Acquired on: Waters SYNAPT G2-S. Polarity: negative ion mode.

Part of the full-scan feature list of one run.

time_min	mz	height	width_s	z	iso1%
0.12	444.872	2.9e2	11	-	-
0.14	602.834	4.7e2	4	-	-
0.14	279.238	2.9e2	5	-	-
0.17	314.912	4.2e2	5	-	-
0.19	232.926	2.9e2	9	-	-
0.27	544.830	3.2e2	16	-	-
0.29	232.922	3.7e2	6	-	-
0.31	550.842	2.9e2	29	-	-
0.32	512.853	4.4e2	12	-	-
0.32	634.798	3.1e2	12	-	-
0.34	290.888	3.5e2	8	-	-
0.37	146.939	5.5e2	7	-	-
0.37	670.816	2.8e2	18	-	-
0.40	399.866	3.6e2	8	-	-
0.44	314.908	4.1e2	15	-	-
0.44	308.096	3.0e2	9	-	-
0.44	290.893	3.0e2	4	-	-
0.47	602.830	4.2e2	20	-	-
0.47	526.866	2.9e2	20	-	-
0.49	453.925	3.3e2	8	-	-
0.51	254.924	3.9e2	10	-	-
0.51	322.912	3.5e2	12	-	-
0.51	618.831	3.1e2	11	-	-
0.56	279.233	3.1e2	28	-	-
0.59	528.858	3.5e2	16	-	-
0.59	580.843	3.3e2	7	-	-
0.59	332.878	2.9e2	13	-	-
0.60	392.886	4.0e2	16	-	-
0.60	232.925	3.6e2	12	-	-
0.60	724.870	3.2e2	19	-	-
0.60	238.870	2.9e2	8	-	-
0.62	376.878	2.9e2	7	-	-
0.64	184.877	8.2e2	5	-	-
0.64	279.857	4.3e2	8	-	-
0.64	186.875	3.8e2	5	-	-
0.65	335.072	1.1e3	4	-	-
0.65	241.011	1.0e3	4	-	-
0.65	94.925	8.8e2	3	-	-
0.65	154.898	4.6e2	4	-	-
0.67	201.802	2.2e3	3	-	-
